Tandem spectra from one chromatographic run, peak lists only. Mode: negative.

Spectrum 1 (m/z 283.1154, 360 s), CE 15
peak_mz: 76.9694; 115.0549; 129.9016; 131.0466; 145.0289; 145.0590; 150.9120; 151.9242; 157.0659; 165.1261; 187.1095; 188.0442; 195.9087; 203.0710; 221.1631; 223.0721; 237.0390; 241.0724; 241.0846; 243.0476; 243.1367; 255.0648; 256.1306; 265.3298; 271.1131; 271.1226
height: 279; 557; 374; 295; 341; 426; 311; 377; 623; 246; 393; 508; 360; 360; 262; 360; 246; 311; 229; 279; 442; 1000; 442; 311; 229; 1000

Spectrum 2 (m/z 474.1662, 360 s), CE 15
peak_mz: 96.9590; 97.0671; 99.0080; 111.0070; 114.0284; 147.0151; 149.0609; 155.0720; 158.8382; 165.0882; 175.0235; 181.0623; 187.0746; 193.0328; 197.1185; 202.0285; 208.0750; 229.1261; 277.7598; 278.7888; 292.9091; 297.2025; 301.1958; 302.0880; 335.1798; 341.1817; 347.1818; 349.9396; 385.9197; 393.1494; 397.2396; 401.1956; 409.1050; 427.7757; 458.2179; 474.1624
height: 253; 418; 316; 266; 392; 342; 279; 240; 304; 203; 354; 266; 190; 215; 279; 190; 291; 430; 190; 316; 215; 519; 1000; 367; 304; 240; 215; 203; 266; 304; 367; 203; 443; 215; 279; 633

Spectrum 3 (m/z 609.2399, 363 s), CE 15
peak_mz: 197.0063; 503.2176; 533.2260; 534.2292; 535.2318; 541.2541; 542.2513; 542.2602; 546.2261; 563.2330; 609.2406
height: 47; 216; 1000; 316; 63; 502; 63; 163; 59; 110; 43

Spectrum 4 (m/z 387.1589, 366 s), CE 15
peak_mz: 84.0242; 85.0294; 87.0114; 87.0452; 98.9565; 110.0374; 113.0247; 114.0284; 115.0041; 144.0939; 162.0198; 165.1262; 171.0826; 189.0896; 195.1347; 196.9145; 198.1560; 198.9885; 211.1295; 212.1409; 213.1499; 228.8703; 231.0104; 235.0952; 237.9938; 246.0231; 267.8277; 272.1272; 290.9868; 297.1047; 320.1671; 328.9772; 329.0983; 343.2118; 353.1790; 368.1182
height: 341; 431; 304; 406; 292; 596; 317; 317; 317; 799; 698; 545; 951; 330; 431; 444; 304; 431; 1000; 380; 887; 444; 355; 520; 494; 494; 431; 342; 330; 330; 418; 532; 304; 304; 317; 330

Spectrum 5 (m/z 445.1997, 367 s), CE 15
peak_mz: 71.0126; 113.0223; 123.0847; 141.1240; 155.1066; 157.0096; 157.0682; 159.0432; 160.0750; 173.0251; 174.9543; 175.0267; 176.0479; 201.0284; 223.0906; 223.0985; 225.1507; 236.0864; 238.0582; 240.0355; 245.0311; 246.0732; 251.1163; 252.2007; 269.1279; 269.1735; 271.1491; 271.1876; 272.1254; 273.1488; 295.0805; 298.1501; 311.0734; 349.1710; 354.2382; 385.2214
height: 309; 138; 202; 176; 351; 106; 197; 213; 106; 111; 378; 106; 117; 128; 101; 128; 192; 149; 122; 122; 117; 277; 106; 117; 96; 362; 128; 351; 1000; 96; 128; 117; 261; 170; 154; 96

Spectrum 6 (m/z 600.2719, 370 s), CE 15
peak_mz: 96.9603; 600.2722
height: 57; 1000

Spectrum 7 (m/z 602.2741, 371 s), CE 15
peak_mz: 96.9607; 97.0176; 98.9555; 112.9850; 116.9285; 133.0140; 154.9954; 187.2396; 225.1176; 275.1479; 287.0840; 288.7643; 289.0988; 327.1022; 383.1472; 403.1346; 423.8647; 426.1880; 457.7156; 466.2026; 481.0510; 499.1887; 521.8779; 529.1910; 529.2079; 530.1938; 533.7405; 537.2249; 539.8581; 544.5333; 556.1548; 559.2064; 562.4633; 574.1003; 600.2809; 602.2738
height: 133; 10; 26; 15; 14; 11; 25; 14; 10; 20; 10; 10; 10; 10; 12; 18; 11; 11; 13; 14; 11; 47; 14; 119; 17; 26; 17; 57; 13; 10; 10; 16; 13; 14; 14; 1000

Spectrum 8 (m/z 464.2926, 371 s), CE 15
peak_mz: 73.9622; 74.0242; 86.0326; 96.9606; 107.0489; 113.0245; 121.0290; 122.8308; 145.1418; 178.0136; 220.0622; 228.0693; 231.1559; 272.0667; 275.1495; 276.1487; 276.1582; 289.1473; 289.8444; 290.1707; 290.1781; 291.1740; 291.1824; 293.0598; 315.3080; 318.1188; 321.1338; 327.1422; 332.0612; 384.2781; 399.1548; 415.9856; 420.3010; 422.1225; 422.1766; 464.2925
height: 27; 45; 36; 25; 23; 22; 73; 57; 23; 23; 26; 20; 23; 40; 458; 60; 22; 28; 35; 173; 42; 44; 25; 36; 39; 26; 23; 41; 30; 24; 42; 77; 38; 33; 19; 1000

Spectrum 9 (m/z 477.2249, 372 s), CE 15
peak_mz: 85.0290; 97.0205; 113.0249; 129.0184; 165.0529; 167.1060; 175.0236; 193.0346; 223.9383; 235.1355; 240.0350; 244.9541; 259.1660; 265.1744; 274.1880; 283.0937; 283.1892; 287.1606; 293.1544; 294.1462; 301.1042; 301.1993; 304.1592; 327.1913; 343.7944; 348.1869; 383.1481; 391.1159; 411.1589; 411.1957; 412.1952; 432.6756; 449.4023; 457.9596; 459.2095; 477.2252
height: 88; 108; 94; 31; 67; 69; 27; 51; 29; 27; 54; 27; 35; 38; 33; 42; 75; 51; 30; 38; 66; 60; 28; 36; 32; 33; 36; 31; 30; 122; 35; 39; 29; 28; 32; 1000

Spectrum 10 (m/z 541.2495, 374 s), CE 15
peak_mz: 85.0296; 113.0241; 275.1988; 334.2073; 335.2173; 365.2274; 510.2336; 511.2358; 522.2315; 541.2531
height: 8; 15; 20; 6; 25; 7; 17; 6; 14; 1000

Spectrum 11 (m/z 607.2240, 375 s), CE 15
peak_mz: 457.1747; 501.1989; 531.2099; 532.2130; 539.2390; 540.2416; 541.2539; 542.2590; 563.2361; 564.2286; 564.2437
height: 123; 70; 1000; 272; 368; 116; 517; 135; 519; 53; 57

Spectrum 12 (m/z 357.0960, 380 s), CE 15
peak_mz: 55.0666; 74.0245; 87.9444; 95.0146; 100.9344; 111.0808; 112.0418; 113.0231; 148.0448; 149.8974; 165.0540; 165.0902; 165.9782; 179.0844; 183.1004; 184.1036; 192.0727; 195.0969; 199.1293; 199.8669; 225.8643; 228.1005; 233.9537; 234.1578; 253.0851; 270.3154; 274.2987; 277.1665; 288.0732; 299.1615; 314.9855; 315.1892; 341.1922; 357.0961
height: 44; 41; 47; 53; 51; 53; 44; 42; 60; 58; 74; 303; 74; 54; 1000; 69; 49; 45; 53; 118; 80; 87; 42; 56; 65; 63; 80; 73; 44; 45; 58; 65; 71; 62

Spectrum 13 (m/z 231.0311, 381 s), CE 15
peak_mz: 79.9586; 95.9521; 121.1515; 122.0361; 127.1136; 148.0849; 151.0758; 152.0797; 165.9768; 175.0380; 187.0730; 189.0886; 197.0641; 202.0334
height: 312; 195; 727; 519; 519; 208; 935; 221; 1000; 377; 247; 195; 325; 377

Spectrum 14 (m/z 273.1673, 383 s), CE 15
peak_mz: 96.0531; 108.0827; 109.0646; 117.9271; 118.0405; 131.0552; 146.0357; 147.0436; 147.0737; 149.0573; 155.1077; 158.9593; 159.0437; 160.1753; 161.0582; 164.0587; 184.0391; 194.0443; 197.0623; 201.1504; 227.1731; 228.0074; 230.1203; 233.1484; 237.1468; 238.1559; 255.1583; 271.1145; 273.1705
height: 51; 43; 60; 60; 51; 51; 82; 111; 41; 55; 56; 66; 474; 41; 52; 47; 47; 91; 1000; 85; 47; 43; 112; 62; 49; 76; 60; 56; 58

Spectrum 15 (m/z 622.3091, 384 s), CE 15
peak_mz: 75.0096; 100.9329; 112.0110; 114.0261; 114.9478; 129.0539; 142.9459; 156.9824; 166.0853; 167.1049; 186.9344; 210.7791; 212.9443; 220.9588; 232.0350; 238.0822; 272.9211; 286.1079; 312.1700; 355.0718; 379.2080; 385.1552; 443.0858; 447.2844; 489.2224; 527.1010; 535.1389; 535.1549; 536.0944; 537.1761; 539.2294; 539.2449; 540.2411; 554.0762; 576.2294; 622.3076
height: 169; 247; 200; 170; 212; 194; 212; 165; 170; 176; 358; 341; 253; 264; 523; 358; 200; 276; 182; 241; 176; 165; 170; 364; 223; 423; 213; 223; 170; 406; 202; 1000; 235; 200; 188; 731

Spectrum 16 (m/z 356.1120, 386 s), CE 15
peak_mz: 135.0445; 276.1569; 277.1599; 356.1113
height: 106; 1000; 189; 377

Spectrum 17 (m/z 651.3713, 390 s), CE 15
peak_mz: 202.0694; 391.2766; 448.2997; 576.3402; 577.3465; 609.3621; 651.3718
height: 10; 9; 6; 20; 12; 5; 1000

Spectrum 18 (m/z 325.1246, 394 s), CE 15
peak_mz: 85.0303; 87.0080; 113.0241; 149.0966; 150.0999; 197.0611
height: 156; 41; 62; 1000; 78; 130

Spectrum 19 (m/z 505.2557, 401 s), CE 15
peak_mz: 85.0295; 113.0225; 113.0269; 131.0333; 133.0158; 136.0523; 171.1012; 201.1095; 263.1614; 270.0793; 329.2272; 331.1866; 340.0521; 437.1796; 505.2574
height: 50; 48; 109; 54; 52; 44; 50; 42; 44; 56; 79; 1000; 48; 50; 376

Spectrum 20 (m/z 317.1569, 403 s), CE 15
peak_mz: 79.9565; 95.0132; 111.0079; 112.9859; 112.9895; 137.8837; 138.8876; 143.0876; 143.1082; 144.1142; 144.8407; 145.0288; 149.0589; 157.0963; 163.0080; 164.0674; 164.0822; 173.0597; 180.1479; 185.0596; 189.0945; 189.1303; 208.8721; 209.0625; 209.1230; 232.2216; 244.1249; 250.1083; 250.2277; 271.1296; 271.1851; 271.1952; 274.1544; 317.1571
height: 363; 224; 140; 308; 88; 365; 178; 710; 196; 168; 131; 206; 281; 374; 243; 393; 178; 336; 149; 215; 150; 318; 365; 140; 299; 290; 140; 131; 243; 224; 411; 374; 150; 1000

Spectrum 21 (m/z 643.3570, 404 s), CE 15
peak_mz: 91.0027; 149.9431; 162.0226; 196.9882; 227.0703; 231.0639; 331.1926; 332.1768; 341.9928; 353.1219; 371.2498; 383.1674; 391.2786; 425.2850; 436.2739; 441.0325; 446.1276; 468.2697; 469.2745; 470.2065; 484.0197; 492.2563; 492.2950; 495.2041; 509.2224; 509.2726; 532.0567; 548.2300; 555.0817; 558.0936; 576.5823; 577.3250; 585.3096; 595.5439; 610.3445; 643.3543
height: 160; 48; 79; 50; 54; 50; 60; 108; 218; 50; 91; 83; 151; 77; 96; 50; 73; 270; 149; 48; 93; 71; 75; 129; 98; 57; 56; 48; 71; 60; 52; 48; 139; 48; 56; 1000

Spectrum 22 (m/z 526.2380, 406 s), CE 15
peak_mz: 85.0292; 96.9602; 446.2834; 447.2889; 448.2848; 481.2356; 526.2387
height: 36; 61; 731; 329; 61; 39; 1000

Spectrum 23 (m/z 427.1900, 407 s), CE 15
peak_mz: 75.0115; 85.0300; 95.0141; 97.0649; 99.0065; 99.9272; 113.0246; 114.0263; 115.0032; 124.0083; 129.0583; 177.1239; 183.1382; 197.0556; 213.0938; 226.1085; 231.0504; 237.1512; 251.1657; 252.1655; 253.1800; 255.1969; 260.0144; 260.1412; 275.1643; 289.1463; 290.1563; 293.1654; 297.1455; 297.2159; 303.1945; 336.1519; 347.2006; 359.1803; 366.1953; 427.1904
height: 467; 873; 494; 734; 468; 380; 861; 532; 671; 769; 747; 354; 532; 380; 759; 646; 607; 481; 729; 380; 762; 456; 646; 1000; 614; 443; 456; 570; 367; 481; 874; 583; 544; 380; 443; 473

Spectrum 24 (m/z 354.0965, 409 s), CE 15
peak_mz: 71.0496; 96.9593; 99.9242; 110.9526; 121.1023; 128.0346; 135.0444; 136.0479; 136.9359; 137.0988; 148.8992; 149.0581; 153.0915; 159.0448; 162.0600; 165.0732; 165.0880; 167.1043; 171.0417; 178.9055; 229.1237; 236.7530; 251.1625; 255.0608; 259.7607; 261.1437; 263.0903; 264.2014; 267.0839; 269.1279; 273.1276; 287.2174; 289.1571; 309.2037; 335.0166; 335.0226
height: 450; 338; 483; 273; 676; 290; 257; 402; 306; 660; 708; 288; 306; 627; 402; 322; 290; 241; 386; 434; 450; 338; 1000; 322; 370; 450; 402; 450; 418; 354; 708; 434; 338; 306; 526; 532

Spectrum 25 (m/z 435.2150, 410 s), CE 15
peak_mz: 54.0288; 79.9575; 87.0095; 99.0075; 103.8833; 113.0222; 133.0652; 134.1706; 141.1290; 163.0376; 189.0967; 194.2509; 211.1674; 213.1830; 214.9627; 235.0507; 236.1254; 241.1796; 256.2003; 259.1882; 260.1934; 261.1967; 273.8762; 279.7115; 325.8067; 327.0490; 333.8572; 363.1356; 369.2263; 375.1025; 380.4606; 391.2407; 393.2519; 398.7405; 419.5168; 435.2159
height: 19; 19; 32; 29; 18; 19; 31; 33; 63; 22; 36; 19; 27; 58; 27; 39; 18; 84; 24; 253; 42; 21; 24; 19; 23; 18; 19; 21; 28; 25; 24; 31; 23; 21; 20; 1000

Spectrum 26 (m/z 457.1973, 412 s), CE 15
peak_mz: 100.0031; 113.0240; 125.0611; 129.0906; 135.0826; 174.0849; 188.0014; 205.1596; 209.0967; 219.1730; 219.1809; 222.1083; 236.9796; 239.0668; 239.1180; 268.7013; 281.1180; 281.2101; 283.1859; 285.2023; 307.1507; 325.1815; 345.1545; 346.2357; 355.1190; 364.2611; 371.1329; 372.1642; 391.2284; 410.2596; 413.2124; 413.9762; 414.2178; 415.2027; 443.0903; 457.1987
height: 328; 782; 455; 378; 303; 770; 328; 316; 442; 482; 323; 555; 467; 543; 391; 417; 757; 480; 405; 492; 328; 366; 455; 316; 492; 404; 366; 404; 332; 745; 656; 720; 417; 366; 543; 1000

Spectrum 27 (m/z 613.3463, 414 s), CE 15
peak_mz: 113.0236; 595.3373; 613.3460
height: 8; 8; 1000

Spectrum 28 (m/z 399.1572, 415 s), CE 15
peak_mz: 113.0242; 331.1708; 332.1754
height: 46; 1000; 213

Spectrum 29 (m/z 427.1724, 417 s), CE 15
peak_mz: 65.0434; 85.0306; 111.0066; 113.0235; 115.0791; 128.0082; 132.0207; 141.9934; 169.1221; 179.1418; 189.9708; 189.9750; 191.1440; 191.9678; 193.0347; 197.0361; 214.9212; 225.1405; 231.0684; 232.0451; 241.8232; 248.8850; 251.1638; 253.1434; 253.1779; 255.1956; 268.1624; 273.9008; 312.1519; 319.1304; 361.1802; 363.2491; 377.1503; 411.1482; 413.2105; 427.1732
height: 47; 213; 51; 223; 71; 69; 49; 52; 49; 152; 62; 173; 47; 154; 47; 51; 67; 52; 69; 67; 60; 60; 96; 1000; 66; 76; 73; 66; 52; 54; 51; 60; 47; 94; 77; 133

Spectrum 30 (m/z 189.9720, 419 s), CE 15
peak_mz: 79.9812; 107.0500; 126.0117; 126.9941; 127.0153; 128.0083; 179.9281; 189.9727
height: 45; 57; 707; 145; 90; 324; 40; 1000

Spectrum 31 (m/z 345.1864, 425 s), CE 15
peak_mz: 85.0289; 99.0092; 113.0232; 169.1224; 170.1235; 304.0326; 345.1850
height: 148; 103; 111; 1000; 54; 63; 279

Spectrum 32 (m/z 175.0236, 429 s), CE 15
peak_mz: 137.9345
height: 1000

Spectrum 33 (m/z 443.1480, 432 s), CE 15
peak_mz: 75.0096; 113.0235; 115.0017; 116.9285; 131.8794; 137.0972; 145.0603; 171.2175; 172.0515; 174.9553; 177.0930; 179.1407; 190.0153; 223.1312; 224.1376; 225.8680; 233.1184; 237.1106; 267.1236; 267.1584; 298.1453; 307.0900; 307.1483; 311.2563; 336.1488; 344.2290; 360.2508; 375.1898; 377.2124; 377.2296; 378.2213; 380.2505; 384.2409; 394.9504; 427.8074; 443.1505
height: 228; 1000; 189; 149; 135; 196; 189; 155; 236; 189; 149; 263; 453; 784; 338; 176; 134; 149; 447; 209; 263; 155; 135; 176; 263; 203; 135; 209; 311; 155; 149; 128; 149; 135; 182; 223

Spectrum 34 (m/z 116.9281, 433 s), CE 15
peak_mz: 71.0348; 72.0460; 99.9260; 101.9300; 116.9288
height: 118; 203; 1000; 118; 315

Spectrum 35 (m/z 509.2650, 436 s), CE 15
peak_mz: 79.9611; 85.0297; 96.9599; 97.9600; 98.9555; 113.0234; 116.9256; 117.9312; 146.0836; 175.0263; 309.7961; 323.3960; 332.0858; 369.1700; 412.2679; 412.2780; 430.2882; 431.0351; 431.2847; 432.2934; 432.3038; 432.3103; 441.2015; 443.2374; 443.3322; 444.2538; 444.2710; 448.3019; 454.4694; 464.2299; 465.2414; 466.2559; 482.6502; 491.1690; 500.8738; 509.2661
height: 58; 41; 1000; 121; 69; 98; 48; 44; 48; 63; 59; 69; 41; 58; 42; 85; 471; 45; 58; 76; 98; 43; 59; 63; 44; 62; 62; 56; 43; 67; 87; 51; 43; 63; 67; 304

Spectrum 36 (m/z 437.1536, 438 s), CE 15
peak_mz: 85.0310; 96.9594; 100.9519; 102.9484; 113.0234; 126.0142; 130.9647; 145.9173; 166.9219; 170.8607; 174.9539; 185.1170; 193.1563; 196.1359; 235.8769; 244.8820; 249.1073; 261.1473; 264.1603; 265.1808; 301.1094; 302.0953; 311.2139; 323.0875; 323.1857; 342.1159; 369.1664; 369.2199; 370.1704; 371.1713; 371.2020; 371.2367; 373.1743; 391.2887; 393.1810; 422.2196
height: 128; 62; 66; 73; 66; 66; 209; 73; 121; 95; 103; 77; 246; 110; 81; 165; 106; 121; 143; 62; 572; 95; 92; 70; 66; 180; 1000; 73; 429; 168; 73; 88; 62; 81; 117; 143

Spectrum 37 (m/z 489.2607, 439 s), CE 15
peak_mz: 201.1116; 313.2343; 446.2833; 447.2866; 489.2612
height: 81; 111; 1000; 117; 397

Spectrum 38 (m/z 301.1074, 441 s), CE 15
peak_mz: 79.9558; 93.0345; 145.0590; 148.0536; 149.0574; 164.0830; 168.0263; 171.0837; 187.1333; 204.0363; 211.0367; 221.1474; 221.1528; 222.1557; 223.1603; 224.9856; 232.0734; 246.8342; 256.1214; 257.1516; 283.1086; 285.1815
height: 700; 725; 400; 650; 550; 1000; 725; 450; 550; 496; 375; 443; 482; 675; 475; 425; 750; 800; 700; 625; 525; 450

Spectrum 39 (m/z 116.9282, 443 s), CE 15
peak_mz: 99.9249; 101.9340; 108.6903; 116.9263
height: 1000; 158; 180; 504

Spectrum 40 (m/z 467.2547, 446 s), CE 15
peak_mz: 67.0182; 85.0308; 96.9594; 113.0221; 132.9024; 139.1114; 162.0920; 175.0229; 199.0707; 208.8680; 213.1448; 221.9911; 234.1946; 250.1436; 261.0877; 276.0599; 279.1075; 289.0380; 289.1729; 291.1551; 291.1990; 307.3425; 310.1008; 313.2343; 331.1455; 343.9832; 348.3722; 349.1991; 375.7741; 401.2151; 411.1941; 422.3062; 423.2663; 449.2490; 460.9739; 467.2564
height: 254; 571; 524; 333; 286; 378; 587; 349; 476; 238; 428; 317; 270; 587; 365; 238; 270; 270; 540; 254; 317; 540; 714; 524; 524; 270; 349; 365; 317; 270; 349; 333; 286; 254; 365; 1000

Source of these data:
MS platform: Waters SYNAPT G2-S
